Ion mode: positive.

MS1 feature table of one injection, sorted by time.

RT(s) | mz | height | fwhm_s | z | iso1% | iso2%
847 | 114.019 | 1.0e1 | 8 | - | - | -
847 | 154.962 | 9.1e0 | 6 | - | - | -
847 | 144.982 | 2.4e1 | 5 | - | - | -
847 | 160.981 | 8.1e0 | 4 | - | - | -
847 | 161.971 | 7.1e0 | 5 | - | - | -
848 | 466.427 | 1.8e1 | 5 | - | - | -
848 | 213.891 | 8.1e0 | 6 | - | - | -
848 | 158.963 | 2.0e1 | 8 | - | - | -
848 | 476.413 | 8.1e0 | 5 | - | - | -
849 | 417.260 | 7.1e0 | 7 | - | - | -
850 | 335.157 | 2.9e1 | 3 | - | - | -
850 | 241.884 | 2.7e1 | 4 | - | - | -
850 | 394.357 | 9.1e0 | 3 | - | - | -
850 | 658.502 | 1.2e1 | 3 | - | - | -
850 | 730.582 | 9.1e0 | 4 | - | - | -
850 | 582.597 | 8.1e0 | 2 | - | - | -
851 | 534.498 | 8.1e0 | 3 | - | - | -
851 | 186.980 | 4.2e1 | 6 | - | - | -
851 | 639.167 | 1.0e1 | 3 | - | - | -
851 | 102.508 | 7.1e0 | 5 | - | - | -
852 | 145.957 | 3.0e1 | 8 | - | - | -
852 | 182.963 | 4.8e1 | 9 | - | - | -
852 | 494.468 | 1.3e1 | 4 | - | - | -
852 | 594.586 | 1.1e1 | 5 | - | - | -
852 | 493.458 | 8.1e0 | 5 | - | - | -
852 | 224.984 | 6.2e0 | 5 | - | - | -
853 | 245.875 | 2.5e1 | 5 | - | - | -
853 | 113.965 | 2.2e1 | 7 | - | - | -
853 | 101.011 | 1.1e1 | 8 | - | - | -
854 | 165.993 | 2.0e1 | 7 | - | - | -
854 | 140.956 | 1.1e1 | 12 | - | - | -
854 | 187.981 | 8.1e0 | 4 | - | - | -
854 | 338.337 | 7.1e0 | 4 | - | - | -
854 | 566.553 | 1.2e1 | 4 | - | - | -
854 | 504.459 | 1.0e1 | 5 | - | - | -
854 | 384.198 | 1.0e1 | 4 | - | - | -
855 | 156.985 | 1.3e1 | 4 | - | - | -
855 | 580.580 | 1.0e1 | 10 | - | - | -
855 | 128.951 | 8.1e0 | 8 | - | - | -
855 | 712.469 | 7.1e0 | 5 | - | - | -
856 | 590.567 | 1.1e1 | 5 | - | - | -
856 | 137.961 | 9.1e0 | 6 | - | - | -
856 | 522.493 | 7.1e0 | 5 | - | - | -
856 | 250.863 | 7.1e0 | 6 | - | - | -
856 | 178.994 | 9.1e0 | 7 | - | - | -
857 | 144.979 | 2.1e1 | 5 | - | - | -
857 | 630.594 | 9.1e0 | 3 | - | - | -
857 | 568.566 | 8.7e0 | 4 | - | - | -
857 | 337.271 | 9.1e0 | 6 | - | - | -
857 | 524.506 | 9.1e0 | 5 | - | - | -
858 | 422.371 | 1.5e1 | 5 | - | - | -
858 | 263.234 | 8.1e0 | 4 | - | - | -
859 | 125.968 | 1.5e1 | 3 | - | - | -
859 | 634.427 | 1.3e1 | 4 | - | - | -
859 | 145.958 | 3.0e1 | 5 | - | - | -
859 | 101.968 | 7.1e0 | 4 | - | - | -
860 | 138.972 | 2.0e1 | 3 | - | - | -
860 | 580.566 | 1.3e1 | 4 | - | - | -
860 | 487.359 | 1.3e1 | 8 | - | - | -
860 | 100.961 | 1.0e1 | 5 | - | - | -
860 | 628.556 | 7.1e0 | 6 | - | - | -
861 | 186.984 | 3.5e1 | 6 | - | - | -
861 | 114.013 | 1.4e1 | 3 | - | - | -
861 | 165.991 | 1.9e1 | 7 | - | - | -
861 | 560.500 | 9.1e0 | 6 | - | - | -
861 | 606.591 | 8.1e0 | 6 | - | - | -
862 | 182.965 | 4.4e1 | 7 | - | - | -
862 | 178.989 | 9.3e0 | 4 | - | - | -
862 | 795.552 | 9.1e0 | 3 | - | - | -
862 | 582.550 | 7.1e0 | 4 | - | - | -
862 | 223.984 | 2.8e1 | 4 | - | - | -
862 | 258.908 | 8.9e0 | 3 | - | - | -
862 | 313.910 | 8.1e0 | 3 | - | - | -
863 | 399.312 | 1.3e1 | 4 | - | - | -
863 | 550.519 | 1.3e1 | 4 | - | - | -
863 | 141.987 | 4.4e1 | 8 | - | - | -
863 | 596.600 | 1.2e1 | 4 | - | - | -
864 | 102.126 | 1.2e1 | 8 | - | - | -
864 | 581.562 | 1.1e1 | 5 | - | - | -
864 | 113.514 | 9.0e0 | 7 | - | - | -
865 | 100.012 | 3.1e1 | 22 | - | - | -
865 | 156.987 | 1.6e1 | 4 | - | - | -
865 | 117.961 | 1.4e1 | 9 | - | - | -
865 | 125.967 | 1.1e1 | 3 | - | - | -
865 | 530.468 | 1.0e1 | 4 | - | - | -
865 | 101.072 | 2.4e1 | 12 | - | - | -
865 | 614.492 | 9.6e0 | 7 | - | - | -
866 | 620.617 | 1.3e1 | 4 | - | - | -
866 | 522.506 | 1.1e1 | 4 | - | - | -
866 | 355.284 | 8.1e0 | 5 | - | - | -
866 | 632.598 | 7.1e0 | 6 | - | - | -
866 | 378.349 | 1.9e1 | 5 | - | - | -
866 | 256.913 | 1.9e1 | 3 | - | - | -
866 | 630.621 | 7.5e0 | 4 | - | - | -
866 | 648.633 | 6.1e0 | 4 | - | - | -
867 | 245.880 | 3.8e1 | 8 | - | - | -
867 | 115.964 | 2.7e1 | 10 | - | - | -
867 | 286.906 | 1.3e1 | 6 | - | - | -
867 | 291.888 | 9.1e0 | 4 | - | - | -
867 | 102.088 | 8.1e0 | 3 | - | - | -
